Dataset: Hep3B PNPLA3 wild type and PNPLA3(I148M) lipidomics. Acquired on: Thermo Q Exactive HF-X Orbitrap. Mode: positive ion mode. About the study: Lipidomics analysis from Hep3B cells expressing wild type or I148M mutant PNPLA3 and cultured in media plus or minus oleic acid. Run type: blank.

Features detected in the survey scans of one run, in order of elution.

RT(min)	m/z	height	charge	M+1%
23.53	235.1006	1.6e5	-	-
23.53	671.6080	1.1e5	-	-
23.53	272.2583	1.1e5	-	-
23.53	409.3713	1.1e5	-	-
23.53	554.1754	1.0e5	-	-
23.54	482.4465	1.3e5	-	-
23.54	775.6731	1.3e5	-	-
23.54	552.2432	1.2e5	-	-
23.54	213.1483	1.1e5	-	-
23.54	269.1746	9.6e4	-	-
23.56	646.6331	1.5e5	-	-
23.56	257.1361	1.5e5	-	-
23.56	698.6499	1.3e5	-	-
23.56	287.0805	1.3e5	-	-
23.56	353.2301	1.3e5	-	-
23.56	327.2517	1.1e5	-	-
23.56	717.6675	9.6e4	-	-
23.57	701.6767	1.6e5	-	-
23.57	352.3205	1.2e5	-	-
23.57	550.4843	1.1e5	-	-
23.57	540.4110	1.1e5	-	-
23.57	616.4897	1.1e5	-	-
23.57	578.5158	9.0e4	-	-
23.59	267.1585	8.2e4	-	-
23.60	711.6398	1.4e5	-	-
23.60	322.2717	1.1e5	-	-
23.62	409.1986	1.5e5	-	-
23.62	1002.9081	1.5e5	-	-
23.62	353.1358	1.4e5	-	-
23.62	520.3329	1.2e5	-	-
23.62	299.2214	1.2e5	-	-
23.62	302.7946	9.5e4	-	-
23.62	691.6408	8.9e4	-	-
23.63	553.5005	1.9e5	-	-
23.63	266.1729	1.4e5	-	-
23.63	266.1385	1.3e5	-	-
23.65	577.5128	1.9e5	-	-
23.65	314.2686	1.5e5	-	-
23.65	272.2220	1.4e5	-	-
23.65	680.5776	1.2e5	-	-
23.65	316.2481	1.1e5	-	-
23.66	1164.0905	1.5e5	-	-
23.68	259.2056	1.4e5	-	-
23.68	308.2793	1.3e5	-	-
23.68	399.3468	1.3e5	-	-
23.68	593.4939	1.0e5	-	-
23.69	341.2669	1.7e5	-	-
23.69	299.2581	1.5e5	-	-
23.69	798.6906	1.3e5	-	-
23.69	430.3644	9.6e4	-	-
23.71	401.3242	1.6e5	-	-
23.71	321.2405	1.6e5	-	-
23.71	775.6731	1.5e5	-	-
23.71	546.5273	1.5e5	-	-
23.71	637.5958	1.3e5	-	-
23.71	272.2583	1.3e5	-	-
23.71	353.2299	1.3e5	-	-
23.71	726.6102	1.0e5	-	-
23.72	294.2426	1.6e5	-	-
23.72	233.1535	1.5e5	-	-
23.72	449.4344	1.4e5	-	-
23.72	505.0435	1.3e5	-	-
23.74	216.1594	1.4e5	-	-
23.74	966.8656	1.2e5	-	-
23.74	243.2067	1.2e5	-	-
23.75	731.6873	1.8e5	-	-
23.75	624.5439	1.4e5	-	-
23.75	835.6183	1.3e5	-	-
23.75	533.5408	1.2e5	-	-
23.75	781.6939	1.2e5	-	-
23.75	253.2160	9.8e4	-	-
23.75	751.6335	9.6e4	-	-
23.75	535.5451	9.1e4	-	-
23.77	1012.9161	1.7e5	-	-
23.77	289.1796	1.3e5	-	-
23.77	207.1590	1.2e5	-	-
23.77	237.1848	1.0e5	-	-
23.78	938.0078	1.4e5	-	-
23.78	271.1692	1.2e5	-	-
23.78	220.9345	1.2e5	-	-
23.78	994.0713	1.0e5	-	-
23.78	214.1438	1.0e5	-	-
23.79	280.2634	1.9e5	-	-
23.79	605.6041	1.6e5	-	-
23.79	685.4361	1.4e5	-	-
23.79	880.9412	1.3e5	-	-
23.79	622.6038	1.3e5	-	-
23.79	287.1256	1.2e5	-	-
23.79	255.1583	1.1e5	-	-
23.79	341.1087	1.1e5	-	-
23.81	498.9011	1.7e5	-	-
23.81	635.5775	1.6e5	-	-
23.81	566.5422	1.6e5	-	-
23.81	447.3453	1.3e5	-	-
23.81	476.3059	1.3e5	-	-
23.81	663.6098	1.2e5	-	-
23.81	294.1482	1.2e5	-	-
23.81	225.1961	1.1e5	-	-
23.81	229.1047	1.1e5	-	-
23.81	333.2998	1.0e5	-	-
23.81	212.1362	9.8e4	-	-
23.82	848.6296	1.5e5	-	-
23.82	497.4402	1.2e5	-	-
23.82	736.5405	1.1e5	-	-
23.82	909.9755	1.0e5	-	-
23.84	1268.1412	1.7e5	-	-
23.84	277.2161	1.6e5	-	-
23.84	759.5220	1.4e5	-	-
23.84	307.2247	1.4e5	-	-
23.84	711.6394	1.4e5	-	-
23.84	707.6352	1.3e5	-	-
23.85	677.6622	1.8e5	-	-
23.85	248.1239	1.6e5	-	-
23.85	269.0743	1.5e5	-	-
23.85	689.6375	1.3e5	-	-
23.85	281.2110	1.1e5	-	-
23.85	416.3733	1.1e5	-	-
23.87	607.3911	1.8e5	-	-
23.87	274.1882	1.4e5	-	-
23.87	234.2064	1.4e5	-	-
23.87	507.5140	1.3e5	-	-
23.87	983.8140	1.3e5	-	-
23.87	399.3081	1.2e5	-	-
23.87	539.5414	1.0e5	-	-
23.88	593.4933	1.5e5	-	-
23.88	443.3346	1.4e5	-	-
23.88	389.2508	1.1e5	-	-
23.88	302.7913	1.1e5	-	-
23.88	1007.9408	1.1e5	-	-
23.88	999.8740	1.1e5	-	-
23.88	267.2318	1.0e5	-	-
23.90	716.6646	1.7e5	-	-
23.90	783.6711	1.2e5	-	-
23.91	221.1536	1.7e5	-	-
23.91	804.7199	1.5e5	-	-
23.91	581.4938	1.4e5	-	-
23.91	524.4544	1.3e5	-	-
23.91	308.2794	1.3e5	-	-
23.91	496.3848	1.3e5	-	-
23.91	801.7254	1.2e5	-	-
23.91	759.7135	1.1e5	-	-
23.93	386.1959	1.7e5	-	-
23.93	425.3641	1.4e5	-	-
23.93	300.2895	1.3e5	-	-
23.93	277.9099	1.1e5	-	-
23.93	621.5252	1.1e5	-	-
23.94	261.1315	1.6e5	-	-
23.94	701.5609	1.5e5	-	-
23.94	435.4561	1.4e5	-	-
23.94	425.2871	1.2e5	-	-
23.94	535.5450	1.2e5	-	-
23.96	1007.8633	1.8e5	-	-
23.96	605.3872	1.4e5	-	-
23.96	237.1848	1.4e5	-	-
23.96	311.2944	1.3e5	-	-
23.96	299.2214	1.2e5	-	-
23.96	698.6494	1.2e5	-	-
23.96	287.2004	1.2e5	-	-
23.96	966.0402	1.1e5	-	-
23.97	251.2004	1.9e5	-	-
23.97	319.2840	1.6e5	-	-
23.97	994.0707	1.3e5	-	-
23.97	308.2429	1.3e5	-	-
23.97	327.2516	1.3e5	-	-
23.97	409.3711	1.2e5	-	-
23.97	330.1695	1.1e5	-	-
23.97	226.1589	1.1e5	-	-
23.97	321.2045	1.1e5	-	-
23.99	211.1692	1.5e5	-	-
23.99	987.8899	1.3e5	-	-
23.99	288.2533	1.3e5	-	-
23.99	244.1542	1.2e5	-	-
23.99	311.2204	1.1e5	-	-
24.00	704.6589	1.5e5	-	-
24.00	353.2489	1.5e5	-	-
24.00	449.4342	1.4e5	-	-
24.00	681.6854	1.3e5	-	-
24.00	970.8910	1.1e5	-	-
24.00	303.2317	1.1e5	-	-
24.00	310.3103	1.1e5	-	-
24.03	616.4901	1.4e5	-	-
24.03	266.1385	1.3e5	-	-
24.03	293.1740	1.0e5	-	-
24.05	243.2065	1.4e5	-	-
24.05	423.4195	1.3e5	-	-
24.05	432.2380	1.2e5	-	-
24.05	266.1729	1.2e5	-	-
24.06	940.8514	1.9e5	-	-
24.06	355.2823	1.8e5	-	-
24.06	457.2726	1.5e5	-	-
24.06	736.5415	1.4e5	-	-
24.06	658.6244	1.3e5	-	-
24.06	798.6908	1.1e5	-	-
24.06	267.1584	1.0e5	-	-
24.07	677.6621	1.5e5	-	-
24.07	216.9227	1.3e5	-	-
24.07	241.1796	1.3e5	-	-
24.07	719.6152	1.1e5	-	-
24.09	300.2898	1.3e5	-	-
24.09	563.5337	1.2e5	-	-
24.09	777.5763	1.1e5	-	-
24.10	312.9881	1.8e5	-	-
24.10	476.3061	1.5e5	-	-
24.10	591.5636	1.5e5	-	-
24.10	637.5964	1.1e5	-	-
24.10	231.1205	1.0e5	-	-
24.12	635.5775	1.7e5	-	-
24.12	497.4399	1.5e5	-	-
24.12	965.8630	1.5e5	-	-
24.12	261.1096	1.5e5	-	-
24.12	266.1473	1.3e5	-	-
24.12	757.6939	9.2e4	-	-
24.12	578.5152	8.7e4	-	-
24.13	266.1961	1.4e5	-	-
24.15	330.3001	1.8e5	-	-
24.15	211.1692	1.3e5	-	-
24.15	594.6004	1.2e5	-	-
24.15	352.3207	8.2e4	-	-
24.16	248.1239	1.2e5	-	-
24.16	848.6300	1.1e5	-	-
24.16	689.6383	1.0e5	-	-
24.18	594.5722	1.7e5	-	-
24.18	369.2983	1.2e5	-	-
24.19	294.2427	1.6e5	-	-
24.19	624.5435	1.5e5	-	-
24.19	220.9345	1.5e5	-	-
24.19	235.1692	1.3e5	-	-
24.19	816.7193	1.3e5	-	-
24.19	966.0391	1.2e5	-	-
24.19	761.5819	1.1e5	-	-
24.21	482.4464	1.4e5	-	-
24.21	389.2508	9.5e4	-	-
24.21	225.1959	9.1e4	-	-
24.22	395.3555	1.8e5	-	-
24.22	283.2260	1.6e5	-	-
24.22	580.5174	1.6e5	-	-
24.22	815.7789	1.5e5	-	-
24.22	701.6768	1.5e5	-	-
24.22	277.9100	1.5e5	-	-
24.22	449.4347	1.4e5	-	-
24.22	535.5450	1.2e5	-	-
24.22	505.0441	1.1e5	-	-
24.24	552.4862	1.8e5	-	-
24.24	820.5987	1.8e5	-	-
24.24	287.1466	1.8e5	-	-
24.24	255.1952	1.5e5	-	-
24.24	507.5139	1.3e5	-	-
24.25	835.6178	1.4e5	-	-
24.25	642.6017	1.4e5	-	-
24.25	353.1359	1.3e5	-	-
24.25	609.5633	1.3e5	-	-
24.25	717.6679	1.2e5	-	-
24.25	327.2521	1.2e5	-	-
24.25	707.6351	1.1e5	-	-
24.25	281.2108	1.0e5	-	-
24.25	742.6814	9.8e4	-	-
24.27	745.6961	1.9e5	-	-
24.27	209.1536	1.8e5	-	-
24.27	251.2004	1.4e5	-	-
24.27	303.2315	1.3e5	-	-
24.27	287.1255	1.3e5	-	-
24.27	235.1006	1.3e5	-	-
24.27	1043.9471	1.2e5	-	-
24.27	204.1230	1.2e5	-	-
24.27	399.3467	1.2e5	-	-
24.27	275.2003	1.1e5	-	-
24.27	252.1805	1.1e5	-	-
24.27	307.1890	1.1e5	-	-
24.27	412.3208	9.6e4	-	-
24.28	272.2219	1.5e5	-	-
24.28	462.3689	1.2e5	-	-
24.30	213.1482	1.3e5	-	-
24.30	280.1754	1.1e5	-	-
24.30	271.2264	1.0e5	-	-
24.31	1002.9076	1.5e5	-	-
24.31	593.4936	1.3e5	-	-
24.31	207.1590	1.2e5	-	-
24.31	694.6904	1.1e5	-	-
24.33	309.2270	1.9e5	-	-
24.33	284.2947	1.9e5	-	-
24.33	289.1796	1.5e5	-	-
24.33	993.0678	1.3e5	-	-
24.33	237.1849	1.3e5	-	-
24.33	781.6925	1.1e5	-	-
24.33	257.2669	1.1e5	-	-
24.33	970.8915	8.6e4	-	-
24.34	409.1986	1.4e5	-	-
24.34	308.2430	1.3e5	-	-
24.34	685.4359	1.3e5	-	-
24.34	698.6491	1.2e5	-	-
24.34	270.2791	1.2e5	-	-
24.34	231.1203	1.1e5	-	-
24.34	287.2004	9.0e4	-	-
24.34	203.0592	8.5e4	-	-
24.35	269.2109	1.9e5	-	-
24.35	432.2800	1.5e5	-	-
24.35	263.1163	1.3e5	-	-
24.35	722.5282	8.4e4	-	-
24.37	425.3645	1.6e5	-	-
24.37	302.1961	1.5e5	-	-
24.37	539.5420	1.2e5	-	-
24.38	878.6409	1.4e5	-	-
24.38	717.6690	1.2e5	-	-
24.38	268.1755	1.1e5	-	-
24.40	209.0808	1.5e5	-	-
24.40	259.2056	1.1e5	-	-
24.40	387.3452	9.9e4	-	-
24.40	243.1956	8.7e4	-	-
24.41	816.7184	1.5e5	-	-
24.41	966.0398	1.3e5	-	-
24.41	380.9755	1.2e5	-	-
24.41	719.6195	1.2e5	-	-
24.41	987.8883	1.2e5	-	-
24.43	439.2308	1.6e5	-	-
24.43	707.0815	1.5e5	-	-
24.43	294.1484	1.2e5	-	-
24.43	691.6407	1.2e5	-	-
24.44	731.6871	1.8e5	-	-
24.44	261.0658	1.5e5	-	-
24.44	1043.9475	1.4e5	-	-
24.44	313.2367	1.4e5	-	-
24.44	775.6732	1.2e5	-	-
24.44	538.5092	1.2e5	-	-
24.44	401.3247	1.1e5	-	-
24.44	336.3258	1.0e5	-	-
24.44	404.2432	9.7e4	-	-
24.46	677.6612	1.5e5	-	-
24.46	246.1700	1.4e5	-	-
24.46	216.1594	1.4e5	-	-
24.46	761.5816	1.4e5	-	-
24.46	483.2721	1.4e5	-	-
24.46	476.3061	1.3e5	-	-
24.46	413.3239	1.3e5	-	-
24.46	594.6006	1.1e5	-	-
24.46	291.2529	1.1e5	-	-
24.46	801.7255	1.1e5	-	-
24.47	421.2007	1.8e5	-	-
24.47	270.2426	1.6e5	-	-
24.47	322.2718	1.3e5	-	-
24.47	999.8732	1.2e5	-	-
24.47	993.0677	1.2e5	-	-
24.47	307.1897	1.0e5	-	-
24.49	709.6126	1.8e5	-	-
24.49	693.6869	1.6e5	-	-
24.49	745.6898	1.5e5	-	-
24.49	269.1745	1.4e5	-	-
24.49	518.3691	1.4e5	-	-
24.49	558.4210	1.3e5	-	-
24.49	300.2896	1.2e5	-	-
24.49	243.2066	1.2e5	-	-
24.49	286.2459	1.0e5	-	-
24.50	239.1276	1.6e5	-	-
24.50	408.3322	1.2e5	-	-
24.52	505.5101	1.4e5	-	-
24.52	552.2441	1.4e5	-	-
24.52	524.4544	1.2e5	-	-
24.52	637.5564	1.2e5	-	-
24.52	229.1048	1.1e5	-	-
24.53	319.2842	1.8e5	-	-
24.53	355.2824	1.7e5	-	-
24.53	409.3710	1.5e5	-	-
24.53	233.1536	1.4e5	-	-
24.53	308.2794	1.4e5	-	-
24.53	314.2687	1.3e5	-	-
24.53	637.5959	1.3e5	-	-
24.53	266.1963	1.2e5	-	-
24.55	726.6579	1.9e5	-	-
24.55	255.2318	1.8e5	-	-
24.55	281.2475	1.7e5	-	-
24.55	451.4509	1.5e5	-	-
24.55	330.1696	1.4e5	-	-
24.55	275.2004	1.3e5	-	-
24.55	602.5907	1.2e5	-	-
24.55	295.9564	1.1e5	-	-
24.55	482.4464	1.1e5	-	-
24.55	365.2289	8.0e4	-	-
24.56	218.1386	1.7e5	-	-
24.56	211.1692	1.7e5	-	-
24.56	267.1952	1.5e5	-	-
24.56	216.1958	1.4e5	-	-
24.58	940.8521	1.8e5	-	-
24.58	820.7130	1.6e5	-	-
24.58	680.5773	1.3e5	-	-
24.58	496.3848	1.2e5	-	-
24.59	1268.1406	1.5e5	-	-
24.59	277.2161	1.5e5	-	-
24.59	266.1730	1.3e5	-	-
24.59	938.0095	1.3e5	-	-
24.59	252.1808	1.1e5	-	-
24.61	372.3211	1.7e5	-	-
24.61	677.6623	1.6e5	-	-
24.61	607.3910	1.5e5	-	-
24.61	761.5825	1.4e5	-	-
24.62	401.3525	1.5e5	-	-
24.62	234.2064	1.4e5	-	-
24.62	353.1359	1.3e5	-	-
24.62	371.2577	1.3e5	-	-
24.62	277.9100	1.3e5	-	-
24.62	594.6006	1.2e5	-	-
24.62	293.1738	1.2e5	-	-
